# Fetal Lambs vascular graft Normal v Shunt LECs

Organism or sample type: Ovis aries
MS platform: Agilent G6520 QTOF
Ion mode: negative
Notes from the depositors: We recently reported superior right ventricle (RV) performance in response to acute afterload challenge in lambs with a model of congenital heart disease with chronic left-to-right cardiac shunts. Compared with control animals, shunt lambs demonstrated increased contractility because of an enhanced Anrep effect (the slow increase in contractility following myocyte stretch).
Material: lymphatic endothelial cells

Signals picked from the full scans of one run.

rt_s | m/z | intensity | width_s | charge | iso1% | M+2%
717 | 604.864 | 2.1e3 | 45 | - | - | -
717 | 996.011 | 2.0e3 | 38 | - | - | -
717 | 665.780 | 1.8e3 | 41 | - | - | -
717 | 738.788 | 1.6e3 | 12 | - | - | -
718 | 1036.655 | 3.1e3 | 36 | - | - | -
718 | 217.004 | 2.4e3 | 114 | - | - | -
718 | 470.870 | 1.7e3 | 26 | - | - | -
718 | 840.758 | 1.7e3 | 40 | - | - | -
718 | 720.785 | 1.4e3 | 20 | - | - | -
719 | 474.937 | 4.9e3 | 63 | - | - | -
719 | 512.884 | 1.8e3 | 23 | - | - | -
720 | 559.817 | 1.8e3 | 36 | - | - | -
720 | 333.879 | 1.5e3 | 21 | - | - | -
721 | 580.901 | 2.3e3 | 34 | - | - | -
721 | 826.743 | 2.0e3 | 17 | - | - | -
721 | 470.868 | 1.4e3 | 30 | - | - | -
722 | 600.962 | 2.0e3 | 16 | - | - | -
723 | 296.918 | 3.8e3 | 63 | - | - | -
723 | 786.753 | 1.3e3 | 11 | - | - | -
724 | 207.000 | 1.9e3 | 12 | - | - | -
724 | 594.887 | 1.3e3 | 29 | - | - | -
725 | 560.968 | 2.0e3 | 9 | - | - | -
726 | 570.934 | 1.8e3 | 11 | - | - | -
727 | 610.927 | 1.3e3 | 9 | - | - | -
727 | 258.936 | 1.3e3 | 19 | - | - | -
728 | 248.980 | 4.5e3 | 45 | - | - | -
728 | 566.891 | 1.5e3 | 32 | - | - | -
729 | 825.741 | 1.4e3 | 8 | - | - | -
730 | 172.957 | 2.9e3 | 65 | - | - | -
730 | 584.929 | 2.8e3 | 11 | - | - | -
730 | 218.949 | 2.1e3 | 14 | - | - | -
730 | 632.846 | 1.6e3 | 9 | - | - | -
730 | 648.889 | 1.3e3 | 28 | - | - | -
731 | 622.340 | 1.4e3 | 12 | - | - | -
731 | 728.299 | 1.3e3 | 14 | - | - | -
732 | 218.981 | 1.9e3 | 14 | - | - | -
732 | 600.969 | 1.7e3 | 24 | - | - | -
733 | 574.827 | 1.8e3 | 16 | - | - | -
734 | 300.970 | 2.3e3 | 6 | - | - | -
734 | 382.971 | 1.9e3 | 27 | - | - | -
734 | 192.993 | 1.5e3 | 11 | - | - | -
734 | 464.985 | 1.3e3 | 6 | - | - | -
734 | 136.935 | 1.3e3 | 31 | - | - | -
737 | 162.966 | 1.6e3 | 56 | - | - | -
737 | 276.008 | 1.5e3 | 7 | - | - | -
737 | 826.731 | 1.3e3 | 8 | - | - | -
738 | 154.947 | 2.7e3 | 47 | - | - | -
738 | 505.970 | 1.4e3 | 14 | - | - | -
738 | 529.943 | 1.4e3 | 20 | - | - | -
739 | 540.820 | 1.8e3 | 21 | - | - | -
739 | 218.964 | 1.5e3 | 8 | - | - | -
740 | 414.032 | 1.3e3 | 26 | - | - | -
741 | 464.990 | 1.8e3 | 15 | - | - | -
741 | 638.947 | 1.6e3 | 23 | - | - | -
741 | 452.937 | 1.3e3 | 12 | - | - | -
742 | 570.958 | 2.2e3 | 12 | - | - | -
742 | 464.998 | 2.1e3 | 13 | - | - | -
742 | 716.912 | 1.7e3 | 21 | - | - | -
742 | 1121.702 | 1.5e3 | 26 | - | - | -
742 | 543.954 | 1.5e3 | 25 | - | - | -
742 | 235.001 | 1.4e3 | 13 | - | - | -
742 | 662.897 | 1.4e3 | 9 | - | - | -
742 | 562.026 | 1.3e3 | 10 | - | - | -
743 | 315.075 | 1.8e3 | 17 | - | - | -
743 | 622.911 | 1.7e3 | 10 | - | - | -
743 | 432.931 | 1.6e3 | 6 | - | - | -
743 | 504.978 | 1.6e3 | 13 | - | - | -
743 | 843.808 | 1.4e3 | 23 | - | - | -
743 | 717.863 | 1.3e3 | 8 | - | - | -
745 | 598.943 | 1.9e3 | 22 | - | - | -
745 | 538.889 | 1.9e3 | 6 | - | - | -
745 | 553.907 | 1.8e3 | 40 | - | - | -
745 | 908.050 | 1.3e3 | 43 | - | - | -
746 | 737.845 | 1.5e3 | 13 | - | - | -
747 | 814.268 | 1.3e3 | 36 | - | - | -
748 | 248.978 | 4.1e3 | 45 | - | - | -
748 | 570.964 | 2.3e3 | 9 | - | - | -
748 | 411.988 | 1.3e3 | 35 | - | - | -
749 | 864.724 | 1.4e3 | 10 | - | - | -
750 | 259.976 | 2.2e3 | 11 | - | - | -
750 | 895.762 | 2.0e3 | 11 | - | - | -
750 | 488.926 | 1.5e3 | 7 | - | - | -
750 | 604.870 | 1.4e3 | 12 | - | - | -
751 | 365.940 | 1.9e3 | 10 | - | - | -
751 | 116.968 | 1.7e3 | 11 | - | - | -
751 | 471.903 | 1.6e3 | 11 | - | - | -
751 | 198.966 | 1.5e3 | 55 | - | - | -
753 | 556.943 | 2.2e3 | 24 | - | - | -
753 | 662.908 | 1.6e3 | 24 | - | - | -
753 | 404.784 | 1.4e3 | 13 | - | - | -
754 | 807.980 | 1.3e3 | 17 | - | - | -
755 | 341.979 | 3.4e3 | 32 | - | - | -
755 | 276.007 | 2.7e3 | 14 | - | - | -
755 | 644.865 | 2.7e3 | 14 | - | - | -
755 | 532.987 | 2.4e3 | 6 | - | - | -
755 | 398.798 | 2.3e3 | 11 | - | - | -
755 | 414.036 | 1.6e3 | 8 | - | - | -
755 | 399.950 | 1.5e3 | 15 | - | - | -
755 | 856.807 | 1.5e3 | 7 | - | - | -
756 | 716.927 | 3.7e3 | 11 | - | - | -
756 | 332.032 | 3.5e3 | 27 | - | - | -
756 | 687.390 | 2.6e3 | 9 | - | - | -
756 | 501.950 | 2.5e3 | 26 | - | - | -
756 | 505.984 | 2.4e3 | 11 | 1 | 35 | -
756 | 477.989 | 2.1e3 | 26 | - | - | -
756 | 487.934 | 2.1e3 | 35 | - | - | -
756 | 543.958 | 2.0e3 | 14 | - | - | -
756 | 358.009 | 1.8e3 | 28 | - | - | -
756 | 285.997 | 1.7e3 | 12 | - | - | -
756 | 559.988 | 1.4e3 | 36 | - | - | -
756 | 899.323 | 1.3e3 | 13 | - | - | -
757 | 395.986 | 3.7e3 | 13 | - | - | -
757 | 372.025 | 3.5e3 | 13 | - | - | -
757 | 452.934 | 3.2e3 | 10 | - | - | -
757 | 505.916 | 3.0e3 | 11 | - | - | -
757 | 381.970 | 2.9e3 | 25 | - | - | -
757 | 558.900 | 2.9e3 | 14 | - | - | -
757 | 228.048 | 2.5e3 | 10 | - | - | -
757 | 567.920 | 2.5e3 | 30 | - | - | -
757 | 495.461 | 2.4e3 | 8 | - | - | -
757 | 634.413 | 2.3e3 | 10 | 2 | 40 | -
757 | 528.448 | 2.2e3 | 10 | - | - | -
757 | 519.996 | 1.9e3 | 29 | - | - | -
757 | 423.980 | 1.9e3 | 37 | - | - | -
757 | 463.974 | 1.9e3 | 27 | - | - | -
757 | 867.957 | 1.8e3 | 7 | - | - | -
757 | 222.034 | 1.8e3 | 15 | - | - | -
757 | 846.337 | 1.7e3 | 10 | - | - | -
757 | 318.018 | 1.7e3 | 15 | - | - | -
757 | 696.017 | 1.7e3 | 9 | - | - | -
757 | 529.942 | 1.6e3 | 21 | - | - | -
757 | 583.954 | 1.6e3 | 27 | - | - | -
757 | 307.978 | 1.5e3 | 12 | - | - | -
757 | 729.917 | 1.4e3 | 7 | - | - | -
757 | 590.054 | 1.4e3 | 5 | - | - | -
757 | 749.913 | 1.4e3 | 7 | - | - | -
757 | 941.847 | 1.4e3 | 8 | - | - | -
757 | 607.911 | 1.4e3 | 34 | - | - | -
757 | 545.970 | 1.3e3 | 22 | - | - | -
758 | 437.995 | 3.7e3 | 13 | - | - | -
758 | 631.876 | 3.6e3 | 28 | - | - | -
758 | 782.903 | 3.5e3 | 9 | - | - | -
758 | 432.937 | 3.5e3 | 9 | - | - | -
758 | 447.943 | 2.6e3 | 28 | - | - | -
758 | 654.407 | 2.5e3 | 8 | - | - | -
758 | 548.443 | 2.5e3 | 9 | - | - | -
758 | 761.987 | 2.4e3 | 7 | - | - | -
758 | 601.426 | 2.3e3 | 9 | - | - | -
758 | 760.375 | 2.2e3 | 6 | - | - | -
758 | 888.866 | 2.0e3 | 11 | - | - | -
758 | 740.375 | 2.0e3 | 9 | - | - | -
758 | 793.358 | 1.9e3 | 11 | 2 | 53 | -
758 | 454.027 | 1.8e3 | 26 | - | - | -
758 | 475.463 | 1.7e3 | 7 | - | - | -
758 | 813.353 | 1.7e3 | 10 | - | - | -
758 | 656.024 | 1.7e3 | 6 | - | - | -
758 | 550.059 | 1.6e3 | 7 | - | - | -
758 | 866.341 | 1.6e3 | 7 | - | - | -
758 | 994.832 | 1.6e3 | 10 | - | - | -
758 | 171.138 | 1.5e3 | 78 | - | - | -
758 | 696.948 | 1.5e3 | 5 | - | - | -
758 | 569.935 | 1.4e3 | 34 | - | - | -
758 | 539.926 | 1.4e3 | 26 | - | - | -
759 | 461.956 | 3.2e3 | 13 | - | - | -
759 | 707.388 | 1.9e3 | 11 | - | - | -
759 | 801.974 | 1.7e3 | 7 | - | - | -
760 | 803.812 | 3.6e3 | 34 | - | - | -
760 | 538.899 | 3.3e3 | 12 | - | - | -
760 | 410.407 | 2.9e3 | 18 | - | - | -
760 | 717.842 | 2.1e3 | 12 | - | - | -
760 | 770.830 | 1.8e3 | 15 | - | - | -
760 | 737.842 | 1.8e3 | 13 | - | - | -
760 | 274.993 | 1.8e3 | 11 | - | - | -
760 | 516.371 | 1.4e3 | 23 | - | - | -
760 | 496.372 | 1.4e3 | 8 | - | - | -
761 | 602.340 | 2.8e3 | 37 | - | - | -
761 | 235.007 | 1.8e3 | 18 | - | - | -
761 | 1121.706 | 1.8e3 | 10 | - | - | -
761 | 856.797 | 1.6e3 | 10 | - | - | -
761 | 823.813 | 1.6e3 | 23 | - | - | -
762 | 221.017 | 5.0e3 | 22 | - | - | -
762 | 443.393 | 3.8e3 | 29 | - | - | -
762 | 569.353 | 2.6e3 | 30 | - | - | -
762 | 675.317 | 2.1e3 | 14 | - | - | -
762 | 390.410 | 2.0e3 | 19 | - | - | -
762 | 193.000 | 1.8e3 | 9 | - | - | -
762 | 876.796 | 1.4e3 | 11 | - | - | -
763 | 1015.740 | 3.8e3 | 41 | - | - | -
763 | 622.336 | 2.6e3 | 38 | - | - | -
763 | 655.323 | 2.6e3 | 26 | - | - | -
763 | 728.300 | 2.2e3 | 11 | - | - | -
763 | 328.000 | 2.0e3 | 12 | - | - | -
763 | 814.272 | 1.7e3 | 11 | - | - | -
763 | 781.282 | 1.7e3 | 11 | - | - | -
763 | 834.261 | 1.6e3 | 8 | - | - | -
764 | 242.963 | 2.8e3 | 71 | - | - | -
764 | 549.358 | 2.7e3 | 28 | - | - | -
764 | 761.287 | 2.6e3 | 9 | - | - | -
764 | 708.308 | 2.1e3 | 11 | - | - | -
764 | 179.012 | 1.5e3 | 11 | - | - | -
764 | 178.979 | 1.5e3 | 16 | - | - | -
764 | 180.859 | 1.3e3 | 8 | - | - | -
764 | 867.257 | 1.3e3 | 11 | - | - | -
764 | 920.237 | 1.3e3 | 9 | - | - | -
764 | 887.246 | 1.3e3 | 14 | - | - | -
765 | 478.978 | 1.5e3 | 15 | - | - | -
765 | 201.025 | 1.3e3 | 85 | - | - | -
766 | 160.061 | 4.0e3 | 18 | - | - | -
766 | 382.985 | 1.4e3 | 11 | - | - | -
767 | 300.978 | 1.9e3 | 13 | - | - | -
767 | 244.965 | 1.7e3 | 134 | - | - | -
767 | 247.984 | 1.5e3 | 21 | - | - | -
767 | 393.967 | 1.4e3 | 17 | - | - | -
767 | 288.000 | 1.3e3 | 15 | - | - | -
767 | 807.995 | 1.3e3 | 26 | - | - | -
767 | 534.812 | 1.3e3 | 12 | - | - | -
768 | 300.985 | 2.3e3 | 10 | - | - | -
768 | 508.844 | 1.7e3 | 16 | - | - | -
768 | 666.790 | 1.4e3 | 11 | - | - | -
768 | 858.716 | 1.3e3 | 9 | - | - | -
769 | 559.815 | 5.0e3 | 13 | - | - | -
769 | 402.879 | 4.2e3 | 15 | - | - | -
769 | 877.706 | 3.1e3 | 9 | - | - | -
769 | 333.880 | 2.8e3 | 14 | - | - | -
769 | 460.919 | 2.7e3 | 11 | - | - | -
769 | 116.071 | 2.3e3 | 227 | - | - | -
769 | 602.803 | 1.3e3 | 5 | - | - | -
770 | 825.728 | 3.1e3 | 12 | 1 | 56 | -
770 | 143.107 | 2.0e3 | 63 | - | - | -
770 | 353.874 | 1.7e3 | 13 | - | - | -
770 | 683.434 | 1.4e3 | 8 | - | - | -
770 | 199.169 | 1.4e3 | 76 | - | - | -
771 | 771.741 | 4.3e3 | 11 | - | - | -
771 | 240.969 | 3.5e3 | 157 | - | - | -
771 | 540.819 | 3.5e3 | 15 | - | - | -
771 | 613.800 | 2.1e3 | 14 | 1 | 58 | -
771 | 532.980 | 2.0e3 | 9 | - | - | -
771 | 218.981 | 1.9e3 | 8 | - | - | -
771 | 375.871 | 1.9e3 | 16 | - | - | -
771 | 588.833 | 1.8e3 | 16 | - | - | -
771 | 484.883 | 1.8e3 | 20 | - | - | -
771 | 605.996 | 1.7e3 | 49 | - | - | -
771 | 295.908 | 1.4e3 | 12 | - | - | -
771 | 478.825 | 1.4e3 | 8 | - | - | -
771 | 412.822 | 1.3e3 | 13 | - | - | -
772 | 562.801 | 3.2e3 | 15 | - | - | -
772 | 456.837 | 3.0e3 | 16 | - | - | -
772 | 844.721 | 2.9e3 | 9 | - | - | -
772 | 897.704 | 2.7e3 | 11 | - | - | -
772 | 162.964 | 2.4e3 | 16 | - | - | -
772 | 931.690 | 2.4e3 | 12 | 1 | 60 | -
772 | 386.860 | 2.0e3 | 10 | - | - | -
772 | 646.785 | 1.9e3 | 15 | - | - | -
772 | 789.402 | 1.5e3 | 12 | - | - | -
772 | 496.831 | 1.4e3 | 9 | - | - | -
772 | 1056.649 | 1.3e3 | 7 | - | - | -
772 | 353.944 | 1.3e3 | 14 | - | - | -
772 | 719.262 | 1.3e3 | 13 | 2 | 113 | -
773 | 758.753 | 3.6e3 | 13 | - | - | -
773 | 652.789 | 3.2e3 | 15 | - | - | -
773 | 453.849 | 1.7e3 | 7 | - | - | -
773 | 694.786 | 1.3e3 | 12 | - | - | -
774 | 482.870 | 4.0e3 | 17 | 1 | 18 | -
774 | 540.903 | 2.3e3 | 4 | - | - | -
774 | 950.688 | 2.1e3 | 11 | - | - | -
774 | 668.769 | 1.7e3 | 14 | - | - | -
774 | 218.975 | 1.6e3 | 9 | - | - | -
774 | 984.688 | 1.5e3 | 13 | - | - | -
774 | 908.715 | 1.5e3 | 10 | - | - | -
774 | 474.835 | 1.4e3 | 24 | - | - | -
774 | 357.028 | 1.4e3 | 5 | - | - | -
774 | 732.088 | 1.4e3 | 10 | - | - | -
774 | 428.847 | 1.3e3 | 14 | - | - | -
775 | 416.896 | 4.8e3 | 16 | - | - | -
775 | 131.083 | 3.6e3 | 15 | - | - | -
775 | 791.736 | 3.4e3 | 11 | - | - | -
775 | 242.958 | 3.0e3 | 6 | - | - | -
775 | 235.005 | 2.7e3 | 10 | - | - | -
775 | 207.005 | 2.6e3 | 12 | - | - | -
775 | 198.965 | 2.1e3 | 22 | - | - | -
775 | 568.956 | 1.5e3 | 4 | - | - | -
775 | 584.787 | 1.4e3 | 13 | - | - | -
776 | 454.874 | 1.8e3 | 16 | - | - | -
776 | 138.945 | 1.3e3 | 11 | - | - | -
778 | 295.897 | 1.7e3 | 7 | - | - | -
782 | 696.796 | 1.7e3 | 9 | - | - | -
785 | 387.026 | 2.0e3 | 28 | - | - | -
786 | 170.833 | 3.6e3 | 126 | - | - | -
786 | 474.939 | 3.2e3 | 28 | - | - | -
786 | 516.950 | 2.5e3 | 22 | - | - | -
786 | 136.872 | 2.1e3 | 135 | - | - | -
786 | 444.894 | 2.0e3 | 32 | - | - | -
787 | 256.923 | 4.6e3 | 31 | - | - | -
787 | 357.026 | 4.3e3 | 27 | - | - | -
787 | 402.877 | 3.8e3 | 44 | - | - | -
787 | 957.969 | 3.7e3 | 335 | - | - | -
787 | 314.968 | 3.7e3 | 29 | - | - | -
787 | 338.931 | 3.5e3 | 27 | - | - | -
787 | 420.931 | 2.3e3 | 25 | - | - | -
787 | 263.029 | 2.0e3 | 7 | - | - | -
787 | 1098.772 | 1.8e3 | 26 | - | - | -
787 | 280.898 | 1.7e3 | 21 | - | - | -
787 | 436.961 | 1.6e3 | 26 | - | - | -
787 | 556.943 | 1.3e3 | 26 | - | - | -
787 | 282.253 | 1.3e3 | 8 | - | - | -
788 | 397.012 | 3.7e3 | 30 | - | - | -
788 | 267.093 | 2.6e3 | 21 | - | - | -
788 | 134.874 | 1.9e3 | 56 | - | - | -
788 | 498.896 | 1.8e3 | 23 | - | - | -
788 | 496.832 | 1.5e3 | 41 | - | - | -
788 | 706.994 | 1.5e3 | 107 | - | - | -
788 | 180.862 | 1.3e3 | 13 | - | - | -
789 | 185.091 | 5.0e3 | 23 | - | - | -
789 | 608.945 | 3.4e3 | 28 | - | - | -
789 | 802.791 | 2.5e3 | 28 | - | - | -
789 | 313.184 | 2.1e3 | 17 | - | - | -
789 | 714.909 | 1.3e3 | 9 | - | - | -
789 | 222.930 | 1.3e3 | 47 | - | - | -
790 | 568.955 | 4.7e3 | 22 | 1 | 13 | -
790 | 502.979 | 4.1e3 | 30 | - | - | -
790 | 296.916 | 3.6e3 | 46 | - | - | -
790 | 283.265 | 3.4e3 | 10 | - | - | -
790 | 172.830 | 2.9e3 | 119 | - | - | -
790 | 866.006 | 2.4e3 | 109 | - | - | -
790 | 769.817 | 2.2e3 | 27 | - | - | -
790 | 172.957 | 1.9e3 | 28 | - | - | -
790 | 373.055 | 1.5e3 | 21 | - | - | -
790 | 1014.700 | 1.4e3 | 16 | - | - | -
790 | 840.713 | 1.4e3 | 30 | - | - | -
790 | 322.890 | 1.4e3 | 9 | - | - | -
790 | 1109.629 | 1.3e3 | 30 | - | - | -
790 | 780.886 | 1.3e3 | 22 | - | - | -
791 | 232.965 | 4.6e3 | 32 | - | - | -
791 | 822.800 | 2.3e3 | 29 | - | - | -
791 | 875.780 | 1.7e3 | 24 | - | - | -
791 | 174.828 | 1.6e3 | 78 | - | - | -
791 | 522.857 | 1.6e3 | 21 | - | - | -
791 | 932.694 | 1.6e3 | 44 | - | - | -
791 | 714.906 | 1.4e3 | 23 | - | - | -
792 | 758.752 | 4.9e3 | 37 | - | - | -
792 | 462.990 | 4.5e3 | 29 | 1 | 17 | -
792 | 248.973 | 3.8e3 | 19 | - | - | -
792 | 674.919 | 2.6e3 | 23 | - | - | -
792 | 749.822 | 2.3e3 | 25 | - | - | -
792 | 826.728 | 1.7e3 | 8 | - | - | -
793 | 696.834 | 2.3e3 | 17 | - | - | -
793 | 522.865 | 1.7e3 | 13 | - | - | -
793 | 251.062 | 1.7e3 | 24 | - | - | -
793 | 329.985 | 1.5e3 | 16 | - | - | -
793 | 981.740 | 1.5e3 | 19 | - | - | -
793 | 247.984 | 1.5e3 | 37 | - | - | -
793 | 474.838 | 1.4e3 | 45 | - | - | -
793 | 878.212 | 1.3e3 | 18 | 2 | 56 | -
794 | 855.786 | 2.3e3 | 21 | - | - | -
794 | 719.763 | 2.0e3 | 41 | 1 | 44 | -
794 | 1089.634 | 1.9e3 | 34 | - | - | -
794 | 163.048 | 1.8e3 | 27 | - | - | -
794 | 961.749 | 1.5e3 | 22 | - | - | -
794 | 613.300 | 1.5e3 | 15 | - | - | -
795 | 235.006 | 2.9e3 | 14 | - | - | -
795 | 348.902 | 1.8e3 | 10 | - | - | -
795 | 402.791 | 1.7e3 | 64 | - | - | -
796 | 1142.616 | 2.7e3 | 38 | - | - | -
796 | 244.963 | 1.8e3 | 23 | - | - | -
796 | 1138.763 | 1.5e3 | 24 | - | - | -
797 | 968.003 | 3.7e3 | 219 | - | - | -
797 | 956.974 | 2.5e3 | 317 | - | - | -
797 | 412.824 | 1.7e3 | 33 | - | - | -
797 | 353.875 | 1.5e3 | 42 | - | - | -
797 | 300.986 | 1.5e3 | 11 | - | - | -
799 | 434.855 | 4.4e3 | 47 | - | - | -
799 | 333.879 | 3.6e3 | 49 | - | - | -
799 | 164.979 | 3.4e3 | 75 | - | - | -
799 | 368.884 | 2.1e3 | 46 | - | - | -
799 | 526.828 | 2.0e3 | 17 | - | - | -
799 | 1003.667 | 2.0e3 | 30 | - | - | -
799 | 401.368 | 1.8e3 | 51 | - | - | -
799 | 754.081 | 1.4e3 | 35 | - | - | -
800 | 540.819 | 3.9e3 | 44 | - | - | -
800 | 142.020 | 3.2e3 | 34 | - | - | -
800 | 983.670 | 3.1e3 | 28 | - | - | -
800 | 190.953 | 2.5e3 | 33 | - | - | -
800 | 244.966 | 1.7e3 | 11 | - | - | -
800 | 984.691 | 1.7e3 | 44 | - | - | -
800 | 1015.990 | 1.6e3 | 32 | - | - | -
800 | 478.825 | 1.5e3 | 29 | - | - | -
800 | 212.938 | 1.5e3 | 14 | - | - | -
800 | 739.258 | 1.3e3 | 34 | - | - | -
800 | 873.379 | 1.3e3 | 35 | - | - | -
801 | 221.018 | 5.0e3 | 59 | - | - | -
801 | 897.702 | 3.4e3 | 38 | 1 | 15 | -
801 | 263.029 | 2.1e3 | 6 | - | - | -
801 | 441.864 | 1.4e3 | 65 | - | - | -
801 | 138.869 | 1.4e3 | 124 | - | - | -
801 | 256.236 | 1.3e3 | 35 | - | - | -
802 | 198.965 | 2.7e3 | 67 | - | - | -
802 | 526.832 | 2.3e3 | 27 | - | - | -
802 | 613.296 | 1.9e3 | 36 | - | - | -
802 | 414.810 | 1.7e3 | 51 | - | - | -
802 | 468.860 | 1.6e3 | 20 | - | - | -
